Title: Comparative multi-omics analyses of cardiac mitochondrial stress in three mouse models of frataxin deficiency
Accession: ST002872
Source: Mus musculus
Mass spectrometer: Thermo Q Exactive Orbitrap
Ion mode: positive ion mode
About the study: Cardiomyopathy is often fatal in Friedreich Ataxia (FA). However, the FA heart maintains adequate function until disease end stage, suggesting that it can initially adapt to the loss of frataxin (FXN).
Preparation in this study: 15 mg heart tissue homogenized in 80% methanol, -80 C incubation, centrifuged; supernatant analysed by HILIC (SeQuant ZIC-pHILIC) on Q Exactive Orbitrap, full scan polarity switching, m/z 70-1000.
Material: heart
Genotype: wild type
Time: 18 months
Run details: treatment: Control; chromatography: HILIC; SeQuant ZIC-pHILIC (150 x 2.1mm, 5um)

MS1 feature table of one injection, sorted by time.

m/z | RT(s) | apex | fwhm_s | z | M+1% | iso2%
89.071 | 183 | 3.0e4 | 151 | - | - | -
144.927 | 185 | 5.8e4 | 35 | - | - | -
208.154 | 186 | 2.3e5 | 35 | - | - | -
123.079 | 186 | 4.5e4 | 27 | - | - | -
145.097 | 186 | 3.1e4 | 25 | - | - | -
126.074 | 186 | 3.1e4 | 23 | - | - | -
196.004 | 186 | 3.1e4 | 70 | - | - | -
101.071 | 188 | 2.0e5 | 63 | 1 | 5 | -
231.170 | 188 | 6.4e4 | 18 | - | - | -
125.071 | 190 | 4.2e5 | 43 | - | - | -
74.096 | 191 | 2.0e5 | 156 | - | - | -
120.065 | 191 | 6.7e4 | 9 | - | - | -
199.990 | 191 | 5.1e4 | 10 | - | - | -
446.259 | 191 | 3.3e4 | 19 | - | - | -
158.964 | 191 | 3.2e4 | 16 | - | - | -
79.021 | 192 | 2.7e5 | 17 | - | - | -
97.076 | 192 | 1.9e5 | 21 | - | - | -
123.050 | 192 | 8.9e4 | 5 | - | - | -
296.098 | 192 | 5.2e4 | 26 | - | - | -
345.103 | 194 | 7.6e4 | 27 | 1 | 23 | 45
211.119 | 196 | 1.1e5 | 26 | 1 | 10 | -
123.048 | 196 | 3.4e4 | 10 | - | - | -
124.087 | 198 | 5.0e5 | 6 | - | - | -
124.052 | 198 | 2.0e5 | 8 | - | - | -
129.066 | 198 | 4.7e4 | 220 | - | - | -
209.158 | 198 | 3.3e4 | 31 | - | - | -
105.042 | 199 | 2.8e5 | 38 | - | - | -
328.222 | 199 | 3.1e4 | 31 | - | - | -
124.052 | 201 | 3.0e5 | 6 | 1 | 7 | -
119.060 | 201 | 1.3e5 | 17 | - | - | -
196.993 | 201 | 7.7e4 | 202 | - | - | -
79.041 | 201 | 6.4e4 | 17 | - | - | -
124.062 | 201 | 5.6e4 | 13 | - | - | -
164.082 | 203 | 1.6e5 | 14 | 1 | 10 | -
202.170 | 203 | 6.4e4 | 29 | - | - | -
202.188 | 203 | 5.4e4 | 9 | - | - | -
161.092 | 204 | 1.4e5 | 22 | - | - | -
246.187 | 204 | 7.4e4 | 25 | - | - | -
136.021 | 204 | 4.8e4 | 171 | - | - | -
123.060 | 205 | 3.6e5 | 13 | - | - | -
123.051 | 205 | 2.8e5 | 17 | - | - | -
393.297 | 205 | 6.6e4 | 111 | 1 | 29 | -
80.049 | 205 | 6.3e4 | 43 | - | - | -
144.065 | 205 | 5.4e4 | 29 | - | - | -
186.185 | 205 | 4.5e4 | 194 | - | - | -
218.175 | 208 | 1.5e5 | 29 | 1 | 11 | 13
280.227 | 208 | 3.9e4 | 55 | - | - | -
105.042 | 209 | 3.0e5 | 125 | - | - | -
125.071 | 209 | 2.4e5 | 13 | - | - | -
131.081 | 209 | 3.4e4 | 157 | - | - | -
170.092 | 211 | 1.8e5 | 25 | - | - | -
323.038 | 211 | 3.5e4 | 19 | - | - | -
175.048 | 212 | 1.7e5 | 17 | 1 | 13 | -
154.050 | 212 | 1.2e5 | 19 | - | - | -
202.191 | 212 | 3.7e4 | 13 | - | - | -
177.066 | 213 | 9.2e4 | 17 | 1 | 12 | -
287.061 | 213 | 3.6e4 | 20 | - | - | -
236.201 | 215 | 3.7e4 | 23 | - | - | -
82.052 | 216 | 3.6e5 | 136 | - | - | -
126.128 | 216 | 3.1e5 | 17 | 1 | 9 | -
133.076 | 216 | 7.3e4 | 17 | - | - | -
154.069 | 216 | 6.1e4 | 16 | - | - | -
150.058 | 217 | 1.2e5 | 19 | 1 | 10 | -
154.086 | 217 | 5.8e4 | 17 | - | - | -
402.233 | 220 | 4.0e4 | 23 | - | - | -
167.093 | 221 | 2.9e5 | 19 | 1 | 7 | -
154.097 | 223 | 7.4e4 | 22 | - | - | -
86.023 | 223 | 3.2e4 | 113 | - | - | -
185.954 | 224 | 4.3e4 | 9 | - | - | -
148.097 | 225 | 1.1e5 | 16 | - | - | -
252.109 | 231 | 3.3e4 | 20 | - | - | -
222.185 | 232 | 2.8e5 | 38 | 1 | 17 | -
304.211 | 232 | 1.4e5 | 56 | - | - | -
208.064 | 232 | 5.3e4 | 23 | - | - | -
193.108 | 236 | 1.2e5 | 22 | 1 | 9 | -
206.054 | 238 | 4.7e4 | 97 | - | - | -
266.211 | 242 | 7.8e4 | 43 | - | - | -
258.170 | 244 | 1.1e5 | 84 | - | - | -
140.082 | 244 | 6.5e4 | 20 | - | - | -
100.039 | 244 | 5.5e4 | 112 | - | - | -
118.122 | 244 | 3.6e4 | 26 | - | - | -
192.944 | 247 | 4.0e4 | 97 | - | - | -
204.057 | 251 | 1.4e5 | 96 | - | - | -
138.066 | 252 | 1.3e5 | 283 | - | - | -
207.124 | 252 | 5.1e4 | 210 | - | - | -
96.064 | 252 | 4.3e4 | 186 | - | - | -
164.143 | 254 | 5.5e4 | 68 | - | - | -
281.970 | 254 | 4.1e4 | 80 | - | - | -
123.941 | 255 | 3.8e4 | 118 | - | - | -
123.079 | 257 | 6.0e4 | 117 | - | - | -
186.995 | 257 | 4.9e4 | 107 | - | - | -
268.998 | 257 | 4.5e4 | 66 | - | - | -
208.169 | 258 | 3.7e5 | 30 | 1 | 14 | -
174.149 | 259 | 7.1e4 | 29 | - | - | -
358.206 | 259 | 3.9e4 | 45 | - | - | -
107.967 | 262 | 1.4e5 | 134 | - | - | -
166.097 | 265 | 1.2e5 | 235 | - | - | -
208.118 | 267 | 4.0e4 | 19 | - | - | -
144.982 | 270 | 3.8e5 | 12 | 1 | 4 | 46
252.195 | 270 | 4.7e4 | 47 | 1 | 20 | -
